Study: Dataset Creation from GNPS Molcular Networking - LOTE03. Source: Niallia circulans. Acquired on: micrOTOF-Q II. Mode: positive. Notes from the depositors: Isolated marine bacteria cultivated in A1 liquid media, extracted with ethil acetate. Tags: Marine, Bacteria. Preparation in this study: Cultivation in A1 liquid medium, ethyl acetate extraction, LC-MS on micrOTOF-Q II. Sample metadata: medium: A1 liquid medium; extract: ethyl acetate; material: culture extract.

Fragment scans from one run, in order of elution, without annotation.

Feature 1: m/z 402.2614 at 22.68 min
[338.2724,1.00]
[295.2206,0.22]
[400.3623,0.22]
[339.2770,0.15]
[366.3214,0.12]
[292.2701,0.12]
[287.1140,0.12]
[342.2561,0.11]
[356.2386,0.10]
[367.2832,0.09]
[340.3594,0.09]
[384.1971,0.09]
[299.2468,0.08]
[386.2188,0.08]

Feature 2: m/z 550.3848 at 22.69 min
[548.3603,1.00]
[517.3042,0.53]
[355.2660,0.49]
[105.0458,0.48]
[416.3344,0.44]
[309.1712,0.41]
[503.3440,0.40]
[255.0901,0.39]
[515.3156,0.39]
[373.1542,0.37]
[499.3572,0.37]
[281.2502,0.35]
[432.3149,0.35]
[117.0717,0.34]

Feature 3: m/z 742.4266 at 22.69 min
[401.2895,1.00]
[739.3936,0.33]
[740.4057,0.30]
[379.2253,0.23]
[414.3032,0.20]
[377.2607,0.20]
[363.2293,0.18]
[424.2578,0.17]
[397.2996,0.15]
[402.3015,0.15]
[397.1604,0.15]
[535.2364,0.15]
[383.2802,0.14]
[398.2385,0.14]

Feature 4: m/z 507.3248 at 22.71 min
[507.3284,1.00]
[355.2614,0.19]
[317.2038,0.15]
[105.0715,0.15]
[457.3314,0.12]
[321.2608,0.10]
[333.2144,0.10]
[335.2135,0.09]
[305.1748,0.09]
[505.3542,0.09]
[295.2369,0.09]
[291.2094,0.07]
[432.2649,0.07]
[130.0577,0.06]

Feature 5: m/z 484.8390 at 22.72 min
[105.0675,1.00]
[430.3504,0.53]
[365.3180,0.46]
[335.2103,0.40]
[411.3026,0.35]
[286.2771,0.34]
[441.3259,0.33]
[349.1853,0.32]
[382.3534,0.32]
[293.1783,0.32]
[325.2239,0.32]
[426.2639,0.32]
[281.1312,0.31]
[387.2564,0.31]

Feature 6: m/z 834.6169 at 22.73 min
[379.2301,1.00]
[819.5645,0.53]
[834.6214,0.46]
[355.2462,0.41]
[517.2874,0.32]
[591.3399,0.29]
[405.1404,0.27]
[542.1641,0.27]
[309.1893,0.27]
[543.2568,0.26]
[802.4807,0.25]
[351.1213,0.25]
[818.5923,0.24]
[300.3219,0.24]

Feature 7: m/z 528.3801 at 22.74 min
[291.2089,1.00]
[285.2433,0.81]
[508.3702,0.79]
[282.1597,0.78]
[499.3141,0.71]
[517.2988,0.68]
[525.3498,0.68]
[526.2188,0.67]
[355.2741,0.65]
[417.2385,0.65]
[295.2087,0.64]
[293.2193,0.63]
[510.2563,0.60]
[331.0066,0.59]

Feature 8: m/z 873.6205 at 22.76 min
[858.6022,1.00]
[413.2895,0.98]
[857.5826,0.93]
[355.2651,0.83]
[412.2859,0.80]
[356.2659,0.80]
[337.2526,0.63]
[338.2534,0.52]
[821.5808,0.40]
[839.5712,0.39]
[822.5670,0.39]
[840.5833,0.35]
[804.5568,0.31]
[859.6150,0.30]

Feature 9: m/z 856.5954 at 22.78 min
[355.2618,1.00]
[412.2821,0.90]
[356.2718,0.80]
[413.2896,0.79]
[338.2505,0.74]
[839.5915,0.69]
[337.2607,0.60]
[803.5543,0.58]
[821.5787,0.55]
[785.5516,0.51]
[357.2756,0.43]
[822.5687,0.43]
[414.2829,0.42]
[804.5708,0.38]

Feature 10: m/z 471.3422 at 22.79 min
[98.9813,1.00]
[285.2346,0.79]
[469.2961,0.30]
[105.0632,0.22]
[309.2000,0.15]
[117.0869,0.13]
[282.1364,0.12]
[306.1664,0.10]
[454.3073,0.10]
[265.1754,0.08]
[455.3058,0.08]
[279.0642,0.08]
[290.1035,0.08]
[335.2365,0.08]

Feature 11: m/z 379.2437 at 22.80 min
[379.2440,1.00]
[319.2131,0.14]
[318.2160,0.08]
[317.2030,0.07]
[105.0754,0.07]
[103.0434,0.06]
[111.0818,0.05]
[347.1752,0.05]
[271.1905,0.04]
[321.2713,0.04]
[363.2439,0.04]
[98.0504,0.04]
[377.2760,0.04]
[102.0823,0.04]

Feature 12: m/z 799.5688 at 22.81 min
[373.2712,1.00]
[355.2622,0.99]
[356.2631,0.54]
[374.2761,0.48]
[391.2800,0.19]
[763.5507,0.16]
[764.5627,0.12]
[357.2677,0.11]
[746.5439,0.09]
[765.5448,0.09]
[337.2466,0.09]
[375.2802,0.08]
[781.5520,0.08]
[745.5455,0.08]

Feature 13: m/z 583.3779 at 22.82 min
[355.2602,1.00]
[356.2640,0.35]
[373.2734,0.28]
[583.3738,0.12]
[529.3762,0.08]
[414.3134,0.07]
[374.2692,0.07]
[337.2561,0.05]
[375.2841,0.05]
[415.3011,0.04]
[357.2740,0.04]
[530.3293,0.04]
[317.2002,0.03]
[105.0673,0.03]

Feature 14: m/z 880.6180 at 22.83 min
[864.6157,1.00]
[345.1032,0.72]
[337.2321,0.66]
[570.3400,0.64]
[393.2702,0.56]
[342.2661,0.54]
[492.3462,0.54]
[443.2800,0.52]
[421.2384,0.48]
[602.2869,0.47]
[359.1301,0.46]
[493.2865,0.46]
[545.3196,0.46]
[406.1985,0.44]

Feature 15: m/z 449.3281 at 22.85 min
[381.3038,1.00]
[355.2511,0.64]
[430.2479,0.48]
[363.3051,0.47]
[105.0627,0.42]
[397.3114,0.34]
[373.2729,0.30]
[353.2211,0.26]
[337.2487,0.23]
[398.3091,0.20]
[399.3301,0.19]
[414.2887,0.19]
[293.2074,0.18]
[133.0917,0.17]

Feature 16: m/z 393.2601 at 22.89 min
[393.2605,1.00]
[105.0753,0.10]
[391.3640,0.07]
[359.2093,0.05]
[360.2902,0.04]
[357.1992,0.04]
[122.1037,0.04]
[338.2744,0.04]
[391.2362,0.04]
[299.2730,0.04]
[333.2323,0.04]
[123.0894,0.03]
[377.2777,0.03]
[290.2909,0.03]

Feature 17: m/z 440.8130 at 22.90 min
[422.2776,1.00]
[438.3102,0.41]
[423.2648,0.32]
[105.0716,0.30]
[295.2373,0.30]
[439.1455,0.25]
[305.2231,0.24]
[277.2089,0.22]
[279.1419,0.21]
[357.2594,0.20]
[275.2266,0.18]
[114.0332,0.18]
[278.0468,0.18]
[323.2504,0.18]

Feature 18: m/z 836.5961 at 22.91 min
[836.6031,1.00]
[820.5647,0.32]
[819.5499,0.22]
[821.5800,0.15]
[525.2859,0.13]
[523.2928,0.11]
[497.3801,0.09]
[526.3088,0.08]
[353.1820,0.08]
[337.2285,0.08]
[355.2585,0.06]
[359.2074,0.05]
[688.4306,0.05]
[309.1849,0.05]

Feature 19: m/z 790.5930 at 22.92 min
[790.5851,1.00]
[774.5553,0.19]
[773.5471,0.17]
[335.2235,0.16]
[291.2110,0.16]
[479.2485,0.15]
[349.2534,0.12]
[605.5504,0.11]
[775.5660,0.08]
[337.2358,0.07]
[477.2746,0.06]
[776.5432,0.06]
[582.4343,0.06]
[350.2734,0.05]

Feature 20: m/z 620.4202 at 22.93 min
[414.2997,1.00]
[586.4155,0.40]
[415.2990,0.27]
[335.2194,0.25]
[604.4294,0.20]
[339.2529,0.12]
[618.3680,0.11]
[568.3866,0.10]
[587.4132,0.10]
[432.2921,0.08]
[416.3127,0.08]
[321.2547,0.08]
[602.4155,0.07]
[569.4338,0.06]

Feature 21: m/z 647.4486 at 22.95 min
[335.2193,1.00]
[336.2222,0.18]
[337.2310,0.13]
[644.4138,0.02]
[331.2203,0.01]
[645.4168,0.01]

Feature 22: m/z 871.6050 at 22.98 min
[412.2827,1.00]
[413.2821,0.99]
[855.5709,0.80]
[856.5892,0.63]
[337.2530,0.62]
[338.2572,0.57]
[837.5796,0.43]
[355.2576,0.42]
[414.2914,0.42]
[319.2331,0.30]
[838.5569,0.29]
[560.2999,0.27]
[857.5846,0.26]
[335.2129,0.21]

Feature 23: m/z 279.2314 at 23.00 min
[105.0609,1.00]
[92.0529,0.39]
[137.1287,0.37]
[103.0418,0.29]
[93.0663,0.27]
[167.1141,0.22]
[254.1820,0.19]
[119.0817,0.14]
[109.8432,0.10]

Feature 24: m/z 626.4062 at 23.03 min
[355.2603,1.00]
[414.3023,0.74]
[356.2681,0.57]
[335.2163,0.55]
[337.2413,0.50]
[120.0763,0.47]
[415.3115,0.42]
[338.2328,0.34]
[105.0585,0.31]
[624.3884,0.27]
[331.2090,0.25]
[359.2282,0.24]
[609.3558,0.22]
[432.3013,0.21]

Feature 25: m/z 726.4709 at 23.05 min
[383.3299,1.00]
[384.3286,0.29]
[365.3215,0.19]
[537.4937,0.16]
[309.1156,0.09]
[335.2134,0.09]
[538.5004,0.09]
[99.0696,0.08]
[385.3415,0.07]
[109.0966,0.06]
[414.1981,0.05]
[309.2521,0.05]
[299.0793,0.04]
[427.1995,0.04]

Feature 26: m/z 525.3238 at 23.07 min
[525.3184,1.00]
[380.3306,0.20]
[381.3433,0.04]
[335.2215,0.04]
[415.2728,0.04]
[98.0932,0.03]
[522.3311,0.03]
[111.0405,0.02]
[313.2690,0.02]
[357.2770,0.02]
[523.3353,0.02]
[337.2302,0.02]
[114.0866,0.01]
[493.2766,0.01]

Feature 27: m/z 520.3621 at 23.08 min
[111.0420,1.00]
[95.0436,0.57]
[357.2771,0.37]
[105.0655,0.15]
[373.2685,0.15]
[518.3298,0.14]
[389.2557,0.12]
[467.3148,0.10]
[358.2823,0.09]
[449.3017,0.09]
[371.2588,0.08]
[485.3157,0.07]
[372.2588,0.07]
[355.2598,0.07]

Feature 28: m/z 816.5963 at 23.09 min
[355.2656,1.00]
[356.2703,0.57]
[800.5706,0.48]
[764.5557,0.33]
[799.5436,0.28]
[357.2692,0.20]
[782.5648,0.19]
[319.2444,0.16]
[783.5474,0.15]
[781.5706,0.15]
[131.0907,0.14]
[763.5333,0.14]
[746.5620,0.14]
[459.8440,0.13]

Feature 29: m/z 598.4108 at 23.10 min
[527.3727,1.00]
[545.3736,0.75]
[401.2866,0.63]
[528.3749,0.41]
[546.3854,0.36]
[337.2439,0.22]
[383.2758,0.17]
[402.2928,0.15]
[384.2744,0.12]
[561.3629,0.09]
[529.3658,0.09]
[563.3961,0.07]
[547.3844,0.07]
[338.2558,0.06]

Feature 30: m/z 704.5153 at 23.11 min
[704.5130,1.00]
[687.4899,0.32]
[688.4836,0.17]
[689.4882,0.04]
[547.3313,0.04]
[353.2162,0.03]
[273.2434,0.02]
[309.1879,0.02]
[393.2670,0.02]
[397.2415,0.02]
[441.2755,0.01]
[311.1995,0.01]
[423.3149,0.01]
[379.2494,0.01]

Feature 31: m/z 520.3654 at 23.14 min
[111.0402,1.00]
[104.1012,0.69]
[518.3541,0.67]
[95.0433,0.63]
[357.2743,0.61]
[105.0718,0.55]
[467.3228,0.33]
[518.4645,0.31]
[504.3379,0.29]
[125.0024,0.25]
[335.2399,0.23]
[380.3014,0.22]
[353.2565,0.22]
[339.2797,0.20]

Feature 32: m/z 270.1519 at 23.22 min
[270.1492,1.00]
[126.0363,0.51]
[99.0192,0.20]
[113.0276,0.07]
[127.0429,0.06]
[97.0027,0.05]
[109.0854,0.02]
[93.0582,0.02]
[97.0977,0.02]
[112.0147,0.02]
[128.0318,0.02]
[101.0152,0.02]
[120.0703,0.01]
[125.9240,0.01]

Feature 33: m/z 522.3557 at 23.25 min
[522.3488,1.00]
[430.2848,0.50]
[104.1015,0.30]
[431.3021,0.28]
[335.2357,0.22]
[412.2907,0.16]
[353.2359,0.15]
[504.3488,0.15]
[355.2677,0.13]
[317.2154,0.12]
[339.2663,0.11]
[356.2671,0.11]
[471.3411,0.11]
[338.2475,0.10]

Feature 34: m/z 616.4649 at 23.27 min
[599.4337,1.00]
[616.4586,0.86]
[600.4360,0.27]
[459.2744,0.18]
[601.4433,0.09]
[273.2385,0.08]
[309.1930,0.07]
[133.0849,0.06]
[353.2212,0.06]
[415.2538,0.05]
[511.3844,0.04]
[460.2808,0.03]
[274.2353,0.03]
[265.1670,0.03]

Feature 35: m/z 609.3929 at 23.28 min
[414.3031,1.00]
[105.0676,0.96]
[415.2972,0.54]
[317.2020,0.28]
[285.2377,0.25]
[607.3292,0.22]
[339.2375,0.20]
[609.3852,0.19]
[309.1741,0.18]
[311.2444,0.16]
[123.1194,0.15]
[365.2825,0.15]
[119.0848,0.14]
[589.4776,0.14]

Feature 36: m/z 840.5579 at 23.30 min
[840.5657,1.00]
[824.5691,0.65]
[353.2430,0.44]
[707.4033,0.44]
[548.3391,0.41]
[432.3131,0.40]
[135.0892,0.39]
[585.3783,0.36]
[823.5425,0.36]
[490.2191,0.35]
[117.0925,0.35]
[473.3235,0.35]
[352.1641,0.34]
[580.0025,0.34]

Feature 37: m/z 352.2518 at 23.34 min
[105.0643,1.00]
[108.0452,0.45]
[352.2561,0.21]
[109.0436,0.11]
[95.0834,0.08]
[350.1549,0.06]
[150.8473,0.06]
[103.0510,0.06]
[126.0550,0.05]
[115.0499,0.05]
[91.0562,0.04]
[127.0465,0.04]
[137.1188,0.04]
[350.2784,0.04]

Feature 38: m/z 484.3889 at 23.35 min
[327.2018,1.00]
[482.3192,0.45]
[279.2137,0.26]
[467.3439,0.23]
[105.0674,0.23]
[357.2509,0.22]
[412.2927,0.21]
[328.1927,0.17]
[355.2639,0.16]
[110.0551,0.16]
[294.2092,0.16]
[317.1978,0.16]
[448.2206,0.15]
[431.2970,0.15]

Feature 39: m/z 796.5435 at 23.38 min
[796.5413,1.00]
[780.5080,0.14]
[779.5306,0.12]
[607.5428,0.10]
[277.2190,0.08]
[781.4550,0.07]
[355.2466,0.07]
[317.1909,0.06]
[529.2037,0.06]
[481.2780,0.05]
[369.1827,0.05]
[427.2516,0.05]
[486.3048,0.05]
[356.2392,0.04]

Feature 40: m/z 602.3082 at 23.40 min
[602.2995,1.00]
[317.2042,0.35]
[600.4188,0.16]
[318.1998,0.10]
[556.4104,0.10]
[599.3624,0.09]
[355.2548,0.09]
[335.2129,0.08]
[558.3351,0.08]
[568.3499,0.08]
[398.2835,0.08]
[555.2625,0.08]
[276.1521,0.07]
[319.2339,0.07]

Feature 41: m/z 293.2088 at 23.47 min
[293.2068,1.00]
[277.2142,0.33]
[105.0686,0.13]
[95.0750,0.06]
[137.0522,0.05]
[107.0749,0.04]
[93.0629,0.03]
[119.0462,0.03]
[291.2516,0.03]
[259.1957,0.03]
[131.0419,0.03]
[276.1857,0.02]
[162.0939,0.02]
[257.1909,0.02]

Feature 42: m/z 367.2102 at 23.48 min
[367.2070,1.00]
[105.0658,0.64]
[103.0519,0.05]
[122.0865,0.02]
[365.2103,0.02]
[349.2395,0.02]
[291.1982,0.01]
[324.3223,0.01]
[141.0181,0.01]
[277.2049,0.01]
[275.2146,0.01]
[350.2935,0.01]
[329.2176,0.01]
[343.1678,0.01]

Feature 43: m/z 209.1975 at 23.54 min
[106.0697,1.00]
[105.0664,0.73]
[103.0469,0.19]
[104.0552,0.18]
[115.0472,0.11]
[95.0813,0.10]
[107.0704,0.07]
[97.0568,0.05]
[123.1079,0.04]
[109.0892,0.04]
[93.0605,0.03]
[122.0973,0.03]
[91.0594,0.02]
[102.0444,0.02]

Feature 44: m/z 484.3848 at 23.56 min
[467.3559,1.00]
[327.2022,0.62]
[468.3569,0.21]
[133.0851,0.14]
[484.3831,0.11]
[105.0669,0.11]
[283.1697,0.11]
[429.3389,0.08]
[379.3000,0.08]
[423.3288,0.07]
[273.2405,0.07]
[328.2057,0.07]
[469.3624,0.04]
[335.2696,0.04]

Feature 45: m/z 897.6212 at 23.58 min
[414.3055,1.00]
[412.2816,0.82]
[413.2845,0.78]
[340.2658,0.75]
[338.2461,0.68]
[881.6152,0.65]
[862.6027,0.62]
[337.2376,0.60]
[427.2628,0.58]
[415.2965,0.56]
[321.2466,0.53]
[529.3492,0.52]
[863.5986,0.51]
[319.2430,0.45]

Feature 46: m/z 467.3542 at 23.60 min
[105.0670,1.00]
[293.2121,0.83]
[295.2196,0.36]
[465.2934,0.33]
[395.3353,0.32]
[413.3424,0.28]
[283.1750,0.22]
[106.0757,0.21]
[311.2160,0.21]
[412.2801,0.19]
[327.2952,0.18]
[414.3561,0.18]
[385.3010,0.18]
[275.1971,0.17]

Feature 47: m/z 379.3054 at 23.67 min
[105.0628,1.00]
[377.2243,0.62]
[363.2918,0.31]
[331.2443,0.30]
[360.1472,0.30]
[289.2402,0.25]
[111.1101,0.25]
[92.0218,0.24]
[279.1805,0.24]
[364.1901,0.24]
[363.1664,0.23]
[335.2729,0.22]
[336.2952,0.22]
[124.0744,0.22]

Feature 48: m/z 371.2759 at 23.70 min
[105.0673,1.00]
[106.0722,0.14]
[103.0488,0.11]
[371.2783,0.07]
[277.2180,0.06]
[279.2371,0.05]
[122.0930,0.04]
[353.2558,0.04]
[104.0618,0.03]
[295.2261,0.03]
[369.3858,0.03]
[206.1556,0.02]
[323.2190,0.02]
[352.2070,0.02]

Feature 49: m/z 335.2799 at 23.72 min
[319.2752,1.00]
[99.0276,0.92]
[261.2042,0.87]
[314.0861,0.81]
[291.2393,0.79]
[107.0615,0.77]
[195.1173,0.72]
[134.0852,0.62]
[317.2901,0.62]
[301.2377,0.55]
[130.0614,0.51]
[288.2662,0.47]
[261.7192,0.38]
[307.2045,0.38]

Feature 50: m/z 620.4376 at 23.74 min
[620.4303,1.00]
[603.4048,0.73]
[604.4131,0.25]
[491.2885,0.13]
[277.2121,0.11]
[321.2339,0.10]
[492.2858,0.07]
[605.4043,0.06]
[285.2445,0.06]
[313.2423,0.06]
[515.3558,0.06]
[353.2216,0.05]
[357.2707,0.05]
[617.4203,0.04]

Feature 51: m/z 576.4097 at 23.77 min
[559.3785,1.00]
[576.4039,0.63]
[447.2543,0.31]
[560.3845,0.31]
[277.2186,0.21]
[321.2459,0.11]
[448.2712,0.10]
[359.2059,0.10]
[573.3961,0.07]
[574.3915,0.06]
[105.0673,0.05]
[561.3872,0.05]
[118.0762,0.04]
[278.2118,0.04]

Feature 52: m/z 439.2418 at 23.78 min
[285.2390,1.00]
[283.1758,0.48]
[98.9845,0.24]
[423.3361,0.22]
[437.2808,0.16]
[357.2628,0.13]
[295.2247,0.11]
[421.2291,0.10]
[286.2389,0.10]
[273.2303,0.09]
[105.0673,0.08]
[387.2413,0.07]
[296.2669,0.06]
[394.3088,0.06]

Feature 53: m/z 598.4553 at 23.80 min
[598.4567,1.00]
[355.2563,0.63]
[581.4109,0.58]
[291.2215,0.36]
[582.4239,0.31]
[311.3009,0.26]
[115.0711,0.23]
[312.2962,0.22]
[356.2610,0.20]
[383.3164,0.20]
[273.2079,0.19]
[595.4498,0.19]
[511.3726,0.17]
[425.3031,0.17]

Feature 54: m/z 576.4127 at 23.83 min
[559.3789,1.00]
[576.4110,0.83]
[447.2543,0.50]
[560.3878,0.37]
[277.2108,0.25]
[321.2411,0.23]
[359.2070,0.14]
[448.2597,0.13]
[403.2204,0.10]
[443.2729,0.10]
[105.0656,0.09]
[278.2184,0.08]
[561.3740,0.08]
[515.3598,0.07]

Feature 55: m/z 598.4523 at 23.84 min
[598.4529,1.00]
[355.2635,0.64]
[581.4179,0.62]
[582.4275,0.43]
[356.2723,0.25]
[349.2608,0.23]
[273.2154,0.20]
[331.2493,0.20]
[311.3113,0.18]
[105.0647,0.18]
[596.3560,0.17]
[563.3807,0.15]
[547.3477,0.15]
[401.2657,0.14]

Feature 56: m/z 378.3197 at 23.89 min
[343.2212,1.00]
[105.0688,0.88]
[102.0833,0.80]
[341.2661,0.80]
[95.0767,0.68]
[374.2085,0.68]
[145.1165,0.65]
[135.1121,0.64]
[288.1246,0.64]
[348.1427,0.64]
[258.1231,0.62]
[362.3436,0.59]
[289.2327,0.56]
[340.2685,0.56]

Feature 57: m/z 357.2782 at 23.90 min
[105.0668,1.00]
[357.2765,0.17]
[106.0703,0.11]
[122.0914,0.09]
[103.0497,0.08]
[341.0924,0.08]
[355.2547,0.03]
[133.0997,0.02]
[192.1271,0.02]
[107.0875,0.02]
[339.1967,0.02]
[104.0530,0.02]
[323.2381,0.02]
[119.0862,0.02]

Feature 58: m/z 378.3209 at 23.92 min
[105.0652,1.00]
[145.1221,0.97]
[325.2441,0.83]
[149.1288,0.72]
[295.2094,0.70]
[304.1858,0.69]
[341.2398,0.65]
[361.1802,0.62]
[98.0884,0.61]
[108.0291,0.61]
[291.0822,0.59]
[277.2872,0.58]
[376.3065,0.56]
[290.0706,0.52]

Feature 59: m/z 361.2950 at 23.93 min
[105.0308,1.00]
[293.2131,0.36]
[275.1983,0.28]
[106.0341,0.22]
[342.1011,0.15]
[327.2885,0.10]
[131.0821,0.08]
[359.1949,0.08]
[99.0546,0.07]
[111.1213,0.06]
[310.2351,0.05]
[344.2086,0.05]
[307.2294,0.05]
[138.0758,0.05]

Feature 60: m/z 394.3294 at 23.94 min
[105.0675,1.00]
[103.0515,0.10]
[122.0927,0.08]
[392.2822,0.04]
[206.1511,0.03]
[351.1300,0.03]
[291.1905,0.02]
[358.2924,0.02]
[283.2310,0.02]
[357.2597,0.02]
[361.2244,0.02]
[311.2278,0.02]
[332.1050,0.02]
[256.1060,0.01]

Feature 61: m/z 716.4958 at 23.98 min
[716.5021,1.00]
[101.0550,0.75]
[699.4793,0.32]
[700.4734,0.17]
[714.4252,0.10]
[105.0644,0.09]
[277.2114,0.09]
[421.2212,0.08]
[395.3301,0.07]
[106.0702,0.07]
[423.2768,0.07]
[365.2186,0.07]
[425.2279,0.06]
[355.2603,0.06]

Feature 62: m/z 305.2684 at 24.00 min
[105.0681,1.00]
[288.2780,0.82]
[100.0698,0.72]
[260.1980,0.63]
[123.1010,0.56]
[289.2191,0.56]
[274.2559,0.54]
[104.0834,0.51]
[158.2031,0.51]
[126.0326,0.50]
[143.9317,0.41]
[272.0950,0.40]
[288.1106,0.40]
[303.1817,0.38]

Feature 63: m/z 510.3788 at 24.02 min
[355.2612,1.00]
[356.2637,0.34]
[373.2691,0.22]
[357.2759,0.11]
[510.3719,0.05]
[337.2490,0.05]
[457.3330,0.05]
[374.2768,0.04]
[358.2738,0.03]
[107.0799,0.03]
[458.3390,0.02]
[119.0772,0.02]
[109.0993,0.02]
[319.2434,0.02]

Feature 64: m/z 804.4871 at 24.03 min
[804.4837,1.00]
[788.4816,0.37]
[105.0678,0.36]
[683.3936,0.35]
[787.4724,0.34]
[423.3058,0.25]
[365.2026,0.25]
[373.2170,0.16]
[477.2314,0.16]
[443.2824,0.15]
[769.4358,0.12]
[461.2719,0.12]
[106.0823,0.11]
[425.2651,0.11]

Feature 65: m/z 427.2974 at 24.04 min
[105.0663,1.00]
[409.1716,0.78]
[425.2486,0.66]
[373.2705,0.44]
[393.2726,0.37]
[315.1751,0.37]
[323.2963,0.37]
[271.1596,0.35]
[356.2702,0.35]
[279.1975,0.27]
[390.2981,0.27]
[410.2937,0.27]
[285.2386,0.27]
[377.3073,0.27]

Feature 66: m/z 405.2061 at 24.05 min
[285.2402,1.00]
[387.1952,0.28]
[388.2007,0.22]
[286.2466,0.16]
[274.1642,0.14]
[320.0104,0.14]
[107.0802,0.13]
[272.1495,0.13]
[110.0527,0.12]
[331.1965,0.12]
[363.2404,0.12]
[119.0748,0.11]
[291.2716,0.11]
[295.1040,0.11]

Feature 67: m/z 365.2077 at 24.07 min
[98.9809,1.00]
[104.9998,0.91]
[95.0797,0.46]
[363.2524,0.33]
[105.0667,0.32]
[346.2153,0.29]
[343.9186,0.26]
[107.0064,0.25]
[282.1723,0.23]
[329.2093,0.23]
[268.1010,0.21]
[155.0607,0.20]
[318.2143,0.20]
[347.2088,0.19]

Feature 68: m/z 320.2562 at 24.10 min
[320.2534,1.00]
[304.2593,0.18]
[105.0733,0.13]
[305.2538,0.13]
[318.2028,0.12]
[91.0507,0.10]
[261.2104,0.10]
[301.2161,0.07]
[95.0763,0.06]
[279.2008,0.05]
[109.0995,0.05]
[287.2401,0.05]
[303.2740,0.05]
[107.0769,0.04]

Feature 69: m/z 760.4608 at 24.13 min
[760.4564,1.00]
[105.0670,0.55]
[743.4398,0.46]
[744.4295,0.25]
[758.5227,0.20]
[414.2983,0.16]
[639.3787,0.12]
[339.2140,0.10]
[317.2184,0.10]
[432.3070,0.10]
[405.1913,0.10]
[365.1979,0.09]
[745.4437,0.09]
[379.2414,0.09]

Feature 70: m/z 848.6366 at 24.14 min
[424.3054,1.00]
[353.2227,0.99]
[299.2641,0.95]
[409.2811,0.92]
[292.2260,0.73]
[442.1914,0.67]
[441.4267,0.66]
[100.0328,0.63]
[405.2244,0.63]
[349.3027,0.62]
[578.3339,0.62]
[297.2437,0.60]
[425.2236,0.60]
[579.4278,0.59]

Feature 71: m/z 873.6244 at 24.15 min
[858.5925,1.00]
[413.2892,0.88]
[857.5927,0.83]
[412.2839,0.61]
[338.2615,0.50]
[337.2562,0.50]
[356.2624,0.25]
[319.2430,0.24]
[859.5875,0.23]
[414.2905,0.22]
[840.6058,0.17]
[365.2141,0.17]
[839.5919,0.16]
[355.2693,0.14]

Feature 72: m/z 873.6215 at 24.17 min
[413.2880,1.00]
[857.5951,0.99]
[858.5928,0.98]
[412.2849,0.61]
[338.2498,0.56]
[337.2502,0.41]
[839.5850,0.27]
[859.5962,0.24]
[356.2686,0.22]
[414.2921,0.20]
[320.2504,0.19]
[355.2630,0.18]
[319.2414,0.15]
[339.2582,0.15]

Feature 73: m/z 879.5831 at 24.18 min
[879.5707,1.00]
[471.2626,0.84]
[495.2517,0.70]
[516.3256,0.67]
[491.2036,0.63]
[333.2177,0.62]
[385.2245,0.57]
[826.3543,0.51]
[314.1297,0.49]
[490.3188,0.49]
[379.2291,0.48]
[473.2999,0.48]
[448.3651,0.47]
[412.2439,0.46]

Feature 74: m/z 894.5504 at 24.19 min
[337.2298,1.00]
[369.2654,0.91]
[515.3264,0.85]
[121.0973,0.72]
[335.2187,0.72]
[443.1458,0.72]
[516.3435,0.71]
[406.1220,0.70]
[458.3630,0.70]
[309.2350,0.68]
[305.1714,0.65]
[330.2145,0.65]
[412.2763,0.65]
[414.3198,0.64]

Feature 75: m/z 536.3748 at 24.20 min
[105.0712,1.00]
[534.3235,0.65]
[481.3422,0.46]
[333.1980,0.38]
[348.1663,0.35]
[359.1975,0.33]
[533.3888,0.32]
[346.1953,0.30]
[285.2372,0.30]
[287.1433,0.30]
[425.1491,0.29]
[332.0784,0.27]
[279.2042,0.26]
[345.1691,0.26]

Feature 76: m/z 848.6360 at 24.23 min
[291.2123,1.00]
[453.2984,0.69]
[349.2510,0.63]
[832.5739,0.51]
[299.2513,0.48]
[405.2097,0.44]
[421.2354,0.43]
[831.5670,0.42]
[369.2727,0.34]
[381.1171,0.27]
[401.2485,0.26]
[420.2989,0.26]
[452.2885,0.26]
[371.2593,0.25]

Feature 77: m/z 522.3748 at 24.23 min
[317.2232,1.00]
[299.1468,0.55]
[485.2727,0.54]
[287.2593,0.51]
[355.2585,0.48]
[371.0878,0.45]
[133.0917,0.44]
[399.2349,0.43]
[505.3573,0.43]
[318.2133,0.42]
[265.1587,0.42]
[471.3264,0.40]
[486.3042,0.39]
[520.4213,0.35]

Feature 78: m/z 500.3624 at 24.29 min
[285.2310,1.00]
[277.2174,0.64]
[485.2753,0.36]
[498.3568,0.35]
[105.0635,0.34]
[307.2058,0.33]
[409.1628,0.33]
[295.2352,0.31]
[365.2688,0.25]
[427.2986,0.23]
[296.1737,0.23]
[327.2166,0.23]
[399.3267,0.23]
[133.0848,0.22]

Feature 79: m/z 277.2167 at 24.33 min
[95.0414,1.00]
[105.0723,0.99]
[107.0891,0.57]
[98.9729,0.52]
[96.0495,0.46]
[93.0583,0.43]
[91.0491,0.40]
[121.0914,0.39]
[149.1250,0.37]
[129.0611,0.35]
[135.1116,0.30]
[119.0729,0.29]
[260.1563,0.26]
[272.0425,0.23]

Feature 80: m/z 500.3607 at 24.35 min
[105.0657,1.00]
[277.2176,0.56]
[285.2411,0.52]
[106.0737,0.15]
[293.2146,0.15]
[133.0849,0.14]
[295.2399,0.13]
[278.2153,0.12]
[279.2226,0.12]
[286.2540,0.12]
[355.2814,0.12]
[353.2105,0.11]
[103.0514,0.11]
[333.1769,0.11]

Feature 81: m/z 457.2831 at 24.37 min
[285.2429,1.00]
[286.2437,0.20]
[98.9774,0.10]
[397.2640,0.07]
[295.2327,0.06]
[455.2811,0.04]
[365.2054,0.04]
[421.2416,0.03]
[95.0817,0.02]
[105.0707,0.02]
[398.2713,0.02]
[439.3052,0.02]
[107.0819,0.02]
[277.2125,0.02]

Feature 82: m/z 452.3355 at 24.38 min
[357.2778,1.00]
[358.2819,0.28]
[339.2620,0.14]
[105.0650,0.08]
[359.2843,0.04]
[317.2104,0.04]
[109.0979,0.03]
[321.2587,0.03]
[107.0834,0.03]
[340.2782,0.02]
[318.2014,0.02]
[95.0841,0.01]
[119.0840,0.01]
[121.0971,0.01]

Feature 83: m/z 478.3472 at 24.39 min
[387.1884,1.00]
[105.0684,0.98]
[317.2002,0.98]
[285.2442,0.91]
[476.3092,0.62]
[461.2291,0.50]
[395.3214,0.34]
[343.2434,0.34]
[441.2801,0.31]
[327.1861,0.31]
[353.2184,0.30]
[306.2710,0.27]
[415.2379,0.27]
[385.7337,0.26]

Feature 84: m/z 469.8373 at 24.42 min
[105.0653,1.00]
[467.3141,0.96]
[341.2325,0.82]
[333.1825,0.81]
[293.1974,0.69]
[454.3214,0.66]
[295.2390,0.61]
[291.1892,0.57]
[317.2185,0.55]
[416.3247,0.55]
[357.1538,0.55]
[312.2140,0.50]
[436.3547,0.50]
[283.1678,0.50]

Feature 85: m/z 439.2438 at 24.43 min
[285.2374,1.00]
[437.2873,0.36]
[286.2410,0.33]
[421.2299,0.32]
[98.9753,0.26]
[365.2057,0.26]
[331.2098,0.15]
[420.2711,0.14]
[176.0710,0.14]
[93.0581,0.12]
[275.1226,0.12]
[323.2169,0.12]
[373.2775,0.12]
[403.3199,0.12]

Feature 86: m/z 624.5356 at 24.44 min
[624.5342,1.00]
[380.3345,0.58]
[381.3318,0.20]
[355.2543,0.08]
[382.3388,0.08]
[507.2898,0.07]
[320.2627,0.07]
[622.4042,0.06]
[317.2203,0.05]
[105.0643,0.05]
[98.0863,0.05]
[357.2801,0.04]
[605.4349,0.04]
[421.2272,0.04]

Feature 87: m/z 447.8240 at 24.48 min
[414.2974,1.00]
[295.2332,0.76]
[315.1839,0.65]
[277.2112,0.57]
[105.0622,0.56]
[275.2048,0.49]
[383.3115,0.48]
[337.2363,0.47]
[291.1891,0.44]
[397.3250,0.40]
[413.3216,0.37]
[427.3503,0.37]
[276.2041,0.36]
[260.2313,0.34]

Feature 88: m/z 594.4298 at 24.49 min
[355.2608,1.00]
[543.4078,0.57]
[525.3948,0.51]
[356.2644,0.28]
[541.3852,0.24]
[544.4043,0.18]
[591.3516,0.16]
[592.3743,0.15]
[526.3812,0.14]
[337.2542,0.14]
[107.0747,0.10]
[373.2899,0.10]
[338.2526,0.06]
[105.0702,0.06]

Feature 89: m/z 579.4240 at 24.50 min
[525.3965,1.00]
[543.3980,0.44]
[355.2586,0.35]
[526.3970,0.34]
[337.2547,0.20]
[431.3227,0.17]
[527.4125,0.14]
[356.3379,0.13]
[391.2729,0.13]
[293.1980,0.10]
[397.2884,0.10]
[433.2220,0.10]
[544.3994,0.10]
[441.2913,0.10]

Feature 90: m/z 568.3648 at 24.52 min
[414.2988,1.00]
[415.3030,0.31]
[339.2682,0.14]
[416.2989,0.04]
[340.2742,0.04]
[121.0962,0.02]
[105.0659,0.02]
[550.3644,0.02]
[107.0852,0.02]
[321.2585,0.02]
[337.2513,0.02]
[95.0769,0.01]
[551.3511,0.01]
[566.3563,0.01]

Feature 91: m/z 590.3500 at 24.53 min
[590.3455,1.00]
[454.2882,0.15]
[455.2944,0.05]
[416.3090,0.04]
[415.3053,0.03]
[355.2674,0.03]
[319.2319,0.02]
[417.3102,0.02]
[588.3324,0.02]
[552.3575,0.02]
[317.2147,0.01]
[105.0637,0.01]
[414.3084,0.01]
[365.1997,0.01]
